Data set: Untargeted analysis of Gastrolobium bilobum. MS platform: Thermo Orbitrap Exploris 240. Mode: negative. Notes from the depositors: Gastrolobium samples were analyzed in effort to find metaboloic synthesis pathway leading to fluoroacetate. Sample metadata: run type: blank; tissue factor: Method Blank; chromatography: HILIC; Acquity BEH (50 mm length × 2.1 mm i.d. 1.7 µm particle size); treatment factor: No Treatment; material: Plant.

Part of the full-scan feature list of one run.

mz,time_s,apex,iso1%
98.972,102,1.5e5,-
236.759,102,5.9e4,-
254.906,102,3.4e4,-
114.990,102,3.2e4,-
159.869,102,5.0e4,-
63.993,102,3.8e4,-
91.011,102,8.5e4,-
182.978,102,7.1e4,-
322.893,102,4.9e4,-
247.960,102,3.3e4,-
114.934,102,3.6e4,-
174.926,102,3.5e4,-
88.004,102,6.5e4,-
134.861,102,3.9e4,-
402.833,102,2.9e4,-
192.911,103,5.8e4,-
99.926,103,3.4e4,-
318.980,103,1.5e5,-
259.816,103,5.4e4,-
188.942,103,1.6e5,-
142.982,103,1.5e5,-
174.829,103,1.3e5,-
236.953,103,1.2e5,-
441.199,103,1.0e5,-
514.178,103,7.1e4,-
196.903,103,7.0e4,-
168.981,103,5.9e4,-
267.953,103,5.8e4,-
145.931,103,5.2e4,-
190.934,103,4.9e4,-
190.888,103,3.4e4,-
414.180,103,2.6e5,-
478.128,103,1.2e5,-
223.909,103,1.2e5,-
249.942,103,9.1e4,-
416.177,103,8.4e4,-
185.947,103,6.9e4,-
80.002,103,6.5e4,-
142.945,103,5.0e4,-
189.940,103,4.9e4,-
294.982,103,4.1e4,-
168.989,103,1.3e5,-
257.819,103,1.2e5,-
210.969,103,1.0e5,-
171.947,103,7.7e4,-
240.871,103,6.5e4,-
143.952,103,5.8e4,-
363.973,103,5.3e4,-
165.837,103,4.6e4,-
132.953,103,4.5e4,-
336.892,103,3.4e4,-
436.162,103,7.8e4,-
186.934,103,6.1e4,-
260.966,103,5.1e4,-
251.020,103,4.3e4,-
162.977,103,2.8e4,-
209.934,104,1.4e5,-
119.947,104,1.3e5,-
288.947,104,6.7e4,-
163.986,104,6.7e4,-
211.931,104,6.1e4,-
160.838,104,5.1e4,-
327.859,104,5.1e4,-
262.976,104,4.7e4,-
174.955,104,7.2e4,-
120.032,104,2.1e5,-
299.919,104,1.9e5,-
212.927,104,8.5e4,-
374.833,104,4.4e4,-
462.805,104,4.2e4,-
234.872,104,3.8e4,-
160.038,104,4.9e4,-
237.950,104,8.2e4,-
252.903,104,3.0e4,-
286.912,104,1.5e5,-
316.875,104,1.5e5,-
256.920,104,5.9e4,-
400.836,104,4.1e4,-
138.907,104,3.8e4,-
288.909,104,9.4e4,-
336.948,104,4.8e4,-
102.957,105,2.7e5,-
286.951,105,2.0e5,-
272.883,105,1.4e5,-
144.992,105,5.6e4,-
142.897,105,3.3e4,-
262.854,105,2.8e4,-
250.982,105,1.2e5,-
386.859,105,5.3e4,-
313.931,105,6.0e4,-
238.932,105,1.3e5,-
104.954,105,9.3e4,-
170.944,105,7.0e4,-
240.929,105,5.1e4,-
140.986,105,3.1e4,-
114.934,105,3.1e4,-
346.978,105,3.9e4,-
250.884,105,3.7e4,-
126.905,105,8.3e4,-
84.991,105,3.6e4,-
121.944,105,5.1e4,-
182.999,106,6.4e4,-
252.978,106,5.8e4,-
349.867,106,4.8e4,-
207.919,106,4.5e4,-
63.993,106,4.0e4,-
192.841,106,3.8e4,-
384.862,106,1.5e5,-
184.916,106,6.7e4,-
318.872,106,5.9e4,-
160.038,106,4.2e4,-
161.046,106,3.8e4,-
265.951,106,2.9e4,-
187.098,106,4.3e4,-
287.950,106,2.8e4,-
327.906,106,4.3e4,-
180.813,106,3.9e4,-
278.000,106,6.5e4,-
376.812,106,3.1e4,-
472.834,107,1.2e5,-
452.850,107,6.0e4,-
191.932,107,4.7e4,-
203.074,107,4.2e4,-
96.020,107,3.9e4,-
82.029,107,3.5e4,-
121.039,107,2.7e4,-
165.023,107,4.1e4,-
101.981,107,3.9e4,-
229.874,107,3.9e4,-
57.976,107,6.6e4,-
375.878,107,6.6e4,-
260.916,107,6.4e4,-
80.002,107,4.8e4,-
122.976,107,4.3e4,-
317.952,107,4.1e4,-
135.042,107,4.0e4,-
190.888,107,2.7e4,-
232.944,107,3.9e4,-
328.904,108,9.9e4,-
238.870,108,4.1e4,-
328.998,108,3.6e4,-
68.996,108,1.9e5,-
174.954,108,1.0e5,-
308.916,108,5.8e4,-
330.899,108,4.3e4,-
145.051,108,3.5e4,-
79.018,108,4.6e4,-
344.979,108,1.1e5,-
278.930,108,6.9e4,-
212.882,108,3.0e4,-
196.994,109,7.4e4,-
243.000,109,7.3e4,-
168.981,109,4.2e4,-
182.980,109,4.1e4,-
174.002,109,3.2e4,-
173.957,109,8.3e4,-
184.984,109,7.6e4,-
308.933,109,4.0e4,-
221.801,109,3.0e4,-
220.960,109,7.9e4,-
252.904,109,3.9e4,-
181.977,109,3.3e4,-
306.919,109,1.5e5,-
247.960,109,8.3e4,-
540.821,109,6.0e4,-
164.957,109,4.0e4,-
121.944,109,2.9e4,-
232.925,109,1.4e5,-
219.963,109,7.8e4,-
421.883,109,5.1e4,-
363.973,109,4.0e4,-
191.056,109,3.2e4,-
89.941,109,3.2e4,-
236.831,109,6.2e4,-
96.970,109,4.7e4,-
174.956,110,9.1e4,-
112.990,110,4.8e4,-
237.871,110,4.6e4,-
161.046,110,4.2e4,-
134.861,110,3.3e4,-
154.947,110,6.9e4,-
200.953,110,6.8e4,-
227.061,110,6.6e4,-
296.941,110,5.7e4,-
112.980,110,5.4e4,-
240.945,110,4.2e4,-
98.972,110,2.1e5,-
182.978,110,7.5e4,-
176.817,110,7.2e4,-
511.853,110,3.7e4,-
255.880,110,3.4e4,-
157.012,110,2.8e4,-
197.963,110,2.8e5,-
310.902,110,2.9e4,-
171.947,110,2.8e4,-
147.019,110,3.6e4,-
252.903,110,3.8e4,-
203.075,111,3.5e4,-
230.766,111,1.7e5,-
324.908,111,6.7e4,-
463.881,111,3.2e4,-
236.759,111,7.9e4,-
392.896,111,6.6e4,-
353.896,111,5.2e4,-
374.907,111,9.4e4,-
225.796,111,3.6e4,-
227.059,111,7.0e4,-
121.039,111,4.6e4,-
411.881,111,2.8e4,-
144.977,112,2.8e5,-
96.020,112,4.2e4,-
145.051,112,4.1e4,-
68.996,112,1.6e5,-
378.918,112,5.0e4,-
212.882,112,4.1e4,-
604.872,112,3.3e4,-
100.905,112,5.5e4,-
146.923,112,4.5e4,-
242.944,112,6.8e4,-
240.929,112,5.6e4,-
184.985,112,3.7e4,-
164.957,112,4.2e4,-
322.914,112,3.1e4,-
117.019,112,5.6e4,-
421.884,112,3.3e4,-
346.979,112,2.8e4,-
443.865,113,7.1e4,-
333.938,113,5.8e4,-
187.098,113,5.7e4,-
356.940,113,4.0e4,-
318.872,113,3.6e4,-
532.867,113,3.5e4,-
234.761,113,1.9e5,-
259.919,113,3.8e4,-
244.985,113,1.2e5,-
227.055,113,7.4e4,-
464.879,113,4.6e4,-
294.982,113,4.1e4,-
608.809,113,3.3e4,-
137.024,113,3.2e4,-
398.886,113,2.8e4,-
84.991,113,6.1e4,-
376.904,113,4.3e4,-
408.823,113,3.0e4,-
327.906,113,6.1e4,-
546.839,113,4.3e4,-
203.075,113,3.3e4,-
178.815,113,8.5e4,-
478.852,113,6.2e4,-
260.916,113,5.2e4,-
221.801,113,4.1e4,-
182.980,113,3.5e4,-
136.910,113,3.1e4,-
403.879,113,3.0e4,-
264.934,113,1.4e5,-
230.970,113,8.3e4,-
371.901,113,6.3e4,-
210.884,113,4.9e4,-
265.951,113,4.9e4,-
192.841,113,4.8e4,-
363.973,113,4.4e4,-
367.907,114,1.2e5,-
227.060,114,6.4e4,-
160.038,114,3.9e4,-
240.871,114,3.5e4,-
157.012,114,3.4e4,-
310.931,114,6.3e4,-
102.949,114,4.7e4,-
108.936,114,3.8e4,-
332.922,114,2.1e5,-
155.874,114,2.9e5,-
68.996,114,1.5e5,-
410.864,114,1.0e5,-
395.894,114,9.3e4,-
386.841,114,3.3e4,-
146.923,114,3.1e4,-
224.803,114,1.7e5,-
226.801,114,1.3e5,-
396.892,114,9.4e4,-
174.956,114,8.6e4,-
219.015,114,3.1e4,-
468.897,114,1.3e5,-
125.900,114,5.5e4,-
462.878,114,2.7e5,-
442.894,114,6.8e4,-
510.882,114,3.7e4,-
190.888,114,3.7e4,-
446.906,114,3.6e4,-
249.964,115,1.0e5,-
123.902,115,9.8e4,-
91.025,115,6.8e4,-
89.941,115,4.5e4,-
98.907,115,2.2e5,-
400.909,115,1.8e5,-
530.866,115,1.6e5,-
598.853,115,9.0e4,-
144.894,115,5.0e4,-
439.889,115,4.8e4,-
424.928,115,3.9e4,-
162.978,115,3.8e4,-
536.884,115,9.3e4,-
604.871,115,7.2e4,-
159.869,115,5.4e4,-
207.051,115,3.1e4,-
102.902,115,2.9e4,-
142.897,115,1.1e5,-
223.798,115,6.5e4,-
558.886,115,3.5e4,-
100.905,115,7.8e4,-
766.853,115,5.3e4,-
623.394,115,4.9e4,-
729.850,115,4.8e4,-
672.858,115,4.5e4,-
82.028,115,2.7e4,-
234.832,115,1.1e5,-
227.060,115,6.0e4,-
763.843,115,5.0e4,-
800.847,115,3.8e4,-
231.829,115,3.7e4,-
695.856,115,3.4e4,-
709.868,115,2.9e4,-
50.325,115,5.7e4,-
630.878,115,5.2e4,-
797.837,115,5.1e4,-
80.002,115,4.7e4,-
503.882,115,4.6e4,-
79.018,115,4.3e4,-
250.965,115,4.1e4,-
834.840,115,2.9e4,-
691.380,116,8.4e4,57
318.952,116,5.4e4,-
792.860,116,1.6e5,-
657.387,116,7.2e4,-
664.872,116,6.6e4,-
300.974,116,6.5e4,-
793.362,116,6.4e4,-
232.987,116,5.3e4,-
572.924,116,4.1e4,-
189.837,116,2.8e4,-
317.951,116,1.3e5,-
826.853,116,1.0e5,50
698.866,116,5.0e4,-
675.873,116,4.5e4,-
690.879,116,2.5e5,-
622.891,116,2.0e5,-
725.374,116,8.1e4,61
368.961,116,5.9e4,-
454.927,116,5.6e4,-
861.349,116,4.9e4,-
96.020,116,4.0e4,-
57.879,116,3.7e4,-
758.866,116,2.3e5,-
97.012,116,7.1e4,-
894.841,116,5.0e4,-
716.886,116,4.4e4,-
860.847,116,1.1e5,-
759.368,116,5.9e4,-
522.915,116,3.5e4,-
657.888,117,5.8e4,-
682.892,117,4.8e4,-
121.913,117,3.4e4,-
250.976,117,3.6e4,-
436.949,117,5.3e4,-
173.926,117,2.7e5,-
504.936,117,6.1e4,-
82.029,117,3.6e4,-
203.075,117,3.2e4,-
144.923,117,2.9e5,-
182.999,117,7.8e4,-
598.853,117,6.2e4,-
68.996,118,9.0e4,-
182.980,118,5.6e4,-
306.919,118,7.3e4,-
396.892,118,6.7e4,-
75.009,118,2.3e5,-
129.936,118,1.2e5,-
116.929,118,1.1e5,-
395.894,118,6.6e4,-
374.907,118,6.2e4,-
100.905,118,5.3e4,-
174.926,118,4.0e4,-
227.053,118,3.6e4,-
102.902,118,3.0e4,-
543.874,118,3.3e4,-
182.999,118,7.9e4,-
233.930,118,4.0e4,-
192.929,118,3.9e4,-
162.978,118,3.2e4,-
182.897,118,3.1e4,-
194.906,118,5.0e4,-
84.991,118,3.2e4,-
478.850,118,3.2e4,-
144.894,118,4.7e4,-
144.977,118,4.4e4,-
320.891,118,3.3e4,-
66.010,119,9.8e4,-
146.035,119,6.7e4,-
328.904,119,4.7e4,-
530.866,119,1.2e5,-
184.916,119,3.3e4,-
